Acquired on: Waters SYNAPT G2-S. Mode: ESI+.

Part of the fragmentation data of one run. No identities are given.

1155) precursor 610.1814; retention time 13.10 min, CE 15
112.898 [28.4] 147.064 [52.0] 202.883 [24.0] 212.930 [37.9] 217.007 [39.1] 221.078 [26.4] 221.085 [51.4] 222.087 [48.6] 267.000 [100.0] 281.054 [51.1] 341.014 [34.7] 355.058 [30.7] 355.066 [62.2] 356.061 [48.0] 356.072 [28.0] 557.543 [36.0] 561.245 [24.0] 608.372 [46.1]

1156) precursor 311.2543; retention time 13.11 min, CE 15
125.081 [31.7] 131.086 [100.0] 149.023 [65.0] 165.104 [36.7] 216.171 [26.7] 228.077 [39.8] 253.966 [43.3] 255.145 [31.7] 268.263 [25.0] 293.140 [30.0]

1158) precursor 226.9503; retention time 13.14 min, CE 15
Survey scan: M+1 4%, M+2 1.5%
109.114 [37.4] 111.133 [100.0] 115.054 [45.0] 135.874 [58.3] 140.048 [42.8] 156.844 [39.6] 157.205 [36.3] 161.089 [47.2] 173.881 [35.2] 182.863 [41.7] 194.991 [49.4] 197.222 [49.4] 200.118 [39.6] 204.821 [36.3] 205.029 [37.4] 217.024 [35.2] 218.011 [51.7] 221.176 [45.0]

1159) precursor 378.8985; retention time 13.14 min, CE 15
138.974 [85.8] 145.100 [77.8] 170.944 [69.4] 183.210 [72.2] 184.877 [41.7] 209.101 [41.7] 212.099 [77.8] 222.177 [58.3] 245.922 [52.8] 255.139 [41.7] 256.127 [75.0] 305.083 [47.2] 317.882 [44.4] 333.124 [44.4] 339.160 [52.8] 340.701 [58.3] 355.758 [55.6] 365.237 [100.0]

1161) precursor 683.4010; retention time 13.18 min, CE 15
122.924 [35.9] 147.067 [21.7] 167.106 [17.1] 200.954 [20.3] 207.032 [24.9] 218.835 [20.7] 221.087 [44.7] 224.061 [16.6] 258.897 [16.6] 281.056 [37.8] 341.017 [58.5] 355.066 [32.0] 429.085 [43.8] 430.093 [30.9] 431.091 [18.4] 566.756 [16.6] 664.098 [16.6] 683.398 [100.0]

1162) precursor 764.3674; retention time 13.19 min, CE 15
106.950 [98.9] 112.897 [81.5] 122.926 [94.6] 139.913 [50.0] 258.891 [57.6] 357.999 [38.0] 358.842 [31.5] 436.857 [35.9] 491.300 [34.8] 574.105 [67.4] 602.291 [62.0] 684.431 [45.7] 714.902 [33.7] 727.439 [39.1] 727.927 [50.0] 734.365 [50.0] 742.416 [31.5] 764.371 [100.0]

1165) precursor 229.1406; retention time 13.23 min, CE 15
118.041 [20.2] 130.064 [17.4] 132.067 [27.5] 142.087 [62.4] 148.087 [100.0] 149.073 [28.4] 149.081 [33.9] 149.089 [54.2] 172.087 [21.1] 188.106 [18.3] 188.118 [15.3] 189.030 [18.3] 189.114 [26.6] 190.096 [22.0] 199.101 [24.7] 213.115 [34.9] 215.073 [13.8] 229.139 [32.1]

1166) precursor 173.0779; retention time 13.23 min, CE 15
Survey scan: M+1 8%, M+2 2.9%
100.111 [76.1] 103.032 [84.8] 118.066 [60.9] 128.143 [100.0] 130.967 [45.7] 132.079 [58.7] 157.092 [41.3] 158.096 [30.4] 159.104 [36.8] 161.093 [47.8]

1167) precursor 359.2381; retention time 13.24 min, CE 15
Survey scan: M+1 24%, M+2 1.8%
105.970 [4.3] 112.050 [6.3] 168.097 [4.6] 193.947 [8.7] 232.731 [3.9] 259.074 [5.2] 302.166 [5.0] 303.128 [3.5] 305.859 [3.1] 313.201 [7.6] 339.927 [3.1] 359.239 [100.0]

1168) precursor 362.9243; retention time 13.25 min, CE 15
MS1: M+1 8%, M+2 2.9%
124.089 [97.1] 162.015 [76.5] 162.073 [70.0] 193.996 [100.0] 197.065 [64.7] 201.113 [85.4] 205.940 [76.5] 218.192 [73.6] 226.957 [58.8] 253.190 [91.2] 254.071 [58.8] 264.088 [53.0] 293.296 [82.4] 313.216 [47.1]

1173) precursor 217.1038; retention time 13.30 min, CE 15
104.050 [72.6] 108.081 [78.4] 118.040 [39.2] 118.065 [41.2] 119.070 [29.4] 142.873 [64.7] 145.085 [84.3] 147.065 [37.3] 158.075 [100.0] 162.095 [41.2] 174.127 [27.4] 182.094 [27.4] 199.095 [41.2] 217.101 [35.3]

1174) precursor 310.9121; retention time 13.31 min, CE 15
148.086 [83.3] 157.089 [30.1] 169.104 [26.6] 172.085 [100.0] 174.072 [28.5] 174.076 [34.0] 186.100 [34.7] 189.113 [68.3] 196.091 [26.6] 214.140 [57.9] 226.157 [27.8] 230.141 [55.4] 253.166 [34.7] 254.140 [87.9] 256.142 [27.8] 271.172 [27.8] 281.051 [32.4] 285.145 [33.6]

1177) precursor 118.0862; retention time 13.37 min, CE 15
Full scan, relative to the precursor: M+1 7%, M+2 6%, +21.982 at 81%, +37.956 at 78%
99.999 [25.5] 118.085 [100.0]

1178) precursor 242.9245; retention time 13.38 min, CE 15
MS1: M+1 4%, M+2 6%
101.950 [28.1] 102.914 [42.2] 102.944 [23.4] 110.954 [29.4] 118.923 [62.6] 124.089 [100.0] 132.082 [35.9] 135.092 [23.4] 142.911 [40.6] 144.047 [26.6] 148.037 [23.2] 155.046 [25.0] 160.950 [35.9] 163.895 [31.1] 168.985 [28.1] 185.973 [29.7] 188.079 [50.0] 200.080 [32.8]

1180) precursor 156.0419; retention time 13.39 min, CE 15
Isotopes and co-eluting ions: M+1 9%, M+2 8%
100.959 [100.0] 111.058 [57.7] 115.963 [54.7] 117.962 [77.4] 139.953 [61.3]

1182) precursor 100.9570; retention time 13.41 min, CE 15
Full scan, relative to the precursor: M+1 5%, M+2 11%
101.033 [100.0]

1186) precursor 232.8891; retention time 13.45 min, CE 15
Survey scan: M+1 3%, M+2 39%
120.081 [32.3] 132.080 [19.8] 132.903 [100.0] 134.880 [25.0] 134.893 [49.0] 143.906 [20.8] 150.913 [96.9] 150.946 [63.5] 152.841 [24.7] 154.911 [26.0] 161.907 [19.8] 166.918 [30.2] 172.922 [23.7] 174.063 [16.7] 174.131 [37.5] 182.900 [22.9] 191.100 [30.2] 191.933 [25.0]

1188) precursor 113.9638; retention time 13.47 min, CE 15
102.478 [37.1] 106.119 [25.0] 108.280 [26.6] 109.700 [100.0] 109.970 [21.9] 111.221 [60.9]

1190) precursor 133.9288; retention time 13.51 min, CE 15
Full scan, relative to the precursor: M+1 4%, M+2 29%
102.956 [100.0]

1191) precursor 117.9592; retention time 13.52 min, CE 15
118.086 [100.0]

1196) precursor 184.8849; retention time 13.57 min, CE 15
100.955 [41.2] 101.952 [51.0] 102.952 [72.6] 110.068 [31.4] 122.952 [52.9] 134.943 [41.2] 142.157 [49.0] 144.089 [43.1] 144.965 [100.0] 167.918 [37.3]

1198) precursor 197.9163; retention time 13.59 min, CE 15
107.995 [33.3] 112.963 [33.2] 114.943 [37.8] 115.978 [49.9] 115.982 [51.5] 116.978 [40.0] 118.965 [33.3] 122.943 [100.0] 128.951 [51.1] 132.905 [42.2] 134.896 [35.5] 136.928 [42.2] 140.957 [37.7] 173.067 [40.0]

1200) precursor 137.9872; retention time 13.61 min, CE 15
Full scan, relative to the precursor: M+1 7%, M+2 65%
110.963 [33.8] 111.869 [100.0] 128.099 [37.7] 129.155 [85.7] 130.035 [18.2] 134.966 [29.6]

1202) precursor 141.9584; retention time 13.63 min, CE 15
100.957 [31.7] 101.956 [23.8] 111.773 [100.0] 130.867 [31.4]

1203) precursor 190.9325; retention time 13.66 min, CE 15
120.998 [46.7] 132.900 [100.0] 133.896 [46.7] 150.915 [63.3] 151.053 [53.3] 168.927 [50.0]

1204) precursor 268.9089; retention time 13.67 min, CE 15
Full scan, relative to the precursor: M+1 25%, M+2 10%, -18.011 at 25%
112.900 [39.4] 134.894 [34.4] 140.916 [42.6] 141.132 [45.9] 141.874 [37.7] 149.909 [100.0] 167.915 [36.1] 174.902 [82.0] 175.878 [42.6] 184.862 [36.1] 184.942 [39.4] 193.872 [34.4] 195.893 [57.4] 202.825 [36.1] 209.943 [93.5] 221.881 [42.6] 230.071 [44.3] 232.837 [47.5]

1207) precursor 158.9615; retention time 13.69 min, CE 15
117.938 [39.7] 121.957 [100.0] 150.915 [60.9]

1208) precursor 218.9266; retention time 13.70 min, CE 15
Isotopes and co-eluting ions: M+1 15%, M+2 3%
116.050 [43.8] 118.918 [37.5] 118.926 [45.0] 120.952 [40.0] 132.903 [42.5] 143.070 [75.0] 151.920 [100.0] 172.882 [50.0] 176.062 [37.5] 180.985 [40.0] 185.840 [52.5] 187.841 [37.5] 205.087 [37.5] 208.799 [35.0]

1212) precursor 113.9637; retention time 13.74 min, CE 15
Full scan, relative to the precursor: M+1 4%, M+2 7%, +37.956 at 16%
109.607 [100.0]

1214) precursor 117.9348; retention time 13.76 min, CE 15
109.906 [100.0]
